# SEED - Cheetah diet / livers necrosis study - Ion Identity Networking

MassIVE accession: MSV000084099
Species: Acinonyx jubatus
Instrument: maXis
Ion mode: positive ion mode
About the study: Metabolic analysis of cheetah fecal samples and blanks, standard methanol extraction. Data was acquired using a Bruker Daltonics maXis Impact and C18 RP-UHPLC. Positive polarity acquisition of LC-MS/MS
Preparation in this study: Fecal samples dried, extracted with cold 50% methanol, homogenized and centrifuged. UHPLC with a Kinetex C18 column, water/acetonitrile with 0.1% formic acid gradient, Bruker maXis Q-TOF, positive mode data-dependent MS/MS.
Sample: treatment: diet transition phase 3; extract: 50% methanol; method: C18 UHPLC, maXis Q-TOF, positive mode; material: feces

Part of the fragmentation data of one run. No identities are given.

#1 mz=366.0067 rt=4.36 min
mz,intensity
206.0294,2
271.0591,3
324.9829,14
325.9824,2
327.0128,2
340.9967,4
342.9904,70
343.9935,14
344.9955,3
345.0322,2
352.9883,13
353.9820,3
354.9749,3
356.9697,34
357.9725,6
358.9722,2
359.0078,6
361.0013,100
362.0057,21
363.0027,7

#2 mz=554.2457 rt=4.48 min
mz,intensity
536.2404,17
537.2396,4
554.2473,100

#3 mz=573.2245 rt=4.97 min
mz,intensity
166.0868,21
180.1020,6
283.0587,12
284.0655,7
430.1253,4
448.1390,100
449.1436,31
456.3500,6
518.2034,4
571.2607,5

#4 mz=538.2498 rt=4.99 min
mz,intensity
384.0606,3
447.2419,3
461.2113,3
502.2249,16
503.2312,4
503.2622,4
520.2412,19
521.2434,8
538.2527,100

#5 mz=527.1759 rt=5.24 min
mz,intensity
95.0885,4
162.1392,4
215.1812,6
249.0618,4
319.1283,4
357.2829,6
361.1563,9
395.2275,8
407.1776,6
409.1839,22
410.1996,9
411.1979,100
412.1999,34
413.2348,7
425.1801,5
427.1928,7
428.2108,4
429.2096,53
430.2190,9
431.2300,6
447.2327,5
476.2229,4
493.1944,10
509.1688,9
511.2001,11

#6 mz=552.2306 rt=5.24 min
mz,intensity
107.0861,7
121.1006,6
147.1153,5
172.9412,7
236.9758,5
247.1613,6
271.0980,6
329.2322,5
357.2813,8
385.0967,5
395.2254,64
396.2260,18
413.2366,100
414.2430,25
415.2425,5
429.2424,6
431.2493,37
432.2586,8
449.2636,9
453.2918,6
493.1906,65
494.1936,22
495.1955,6
511.2052,90
512.2073,21
513.2241,8
520.3271,5
529.2156,87
530.2103,29
531.2249,6
547.2276,16

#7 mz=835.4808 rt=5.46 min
mz,intensity
373.2720,1
391.2866,1
409.1825,2
411.1963,7
412.1976,2
413.2042,1
413.2628,1
427.1936,1
429.2090,3
430.2159,2
433.2010,1
442.1887,1
443.1905,3
445.2034,5
446.2149,2
447.1006,1
447.2154,1
463.2151,7
464.2164,2
481.2248,3
608.3676,1
799.4639,1
801.4824,6
802.4797,5
817.4731,4
818.4863,3
819.3868,1
819.4842,14
820.4910,7
821.4929,3
833.4675,42
835.4800,100

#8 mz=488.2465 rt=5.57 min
mz,intensity
100.0753,4
123.1178,5
293.0923,4
307.1186,4
309.1302,7
310.1352,4
315.0958,4
335.1425,4
337.1579,5
339.1741,5
355.1494,4
355.2604,4
393.1530,7
395.1684,9
396.1685,4
397.2519,4
407.1674,10
409.1902,27
410.2009,11
411.1981,85
412.2015,32
413.2010,11
425.1797,4
427.2087,13
428.2111,8
429.2075,100
430.2141,25
431.2056,6
431.2436,11
445.2033,13
446.2090,6
447.2216,12
449.2515,8
463.2128,9
465.2319,7
486.3206,6

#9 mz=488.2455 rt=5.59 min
mz,intensity
215.1828,3
307.1150,3
309.1274,3
311.1474,2
335.1478,5
337.1586,2
345.1293,2
353.1562,3
361.1613,5
363.1746,4
367.1334,3
391.1786,3
393.1553,3
394.1575,3
395.1662,6
407.1727,8
409.1868,13
410.1870,6
411.1978,100
412.2009,22
413.1955,5
423.1624,3
425.1807,7
427.1974,14
428.2066,4
429.2076,76
430.2117,22
431.2168,2
431.2533,2
445.2137,5
446.2245,2
447.2181,23
448.2157,6
449.2091,2
456.3495,5
470.2345,2

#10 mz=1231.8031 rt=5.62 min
mz,intensity
411.2000,11
412.2013,3
429.2089,9
803.4900,5
819.4893,2
821.5037,11
822.5067,6
823.5089,2
835.4850,4
836.4919,6
837.4982,46
838.5010,26
839.5102,100
840.5156,51
841.5193,20
842.5164,6
843.5120,3

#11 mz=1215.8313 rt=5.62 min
mz,intensity
819.5071,20
820.5107,18
821.5228,100
822.5273,55
823.5387,64
824.5445,30
825.5412,11
826.5307,3
827.5397,2

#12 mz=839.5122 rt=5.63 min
mz,intensity
355.2617,7
356.2663,3
373.2745,8
391.2837,12
392.2877,4
409.1921,5
411.1995,51
412.2011,14
413.2025,5
427.1922,12
428.1988,7
429.2090,30
430.2133,9
443.1846,4
445.2056,23
446.2082,10
447.2156,7
463.2147,17
464.2141,4
624.3685,5
624.8710,6
625.3759,4
640.8455,4
641.3430,6
801.4761,14
802.4816,11
803.4925,6
804.4918,3
819.4860,29
820.4899,17
821.4976,10
822.4941,5
835.4794,10
836.4841,39
837.4957,100
839.5053,31
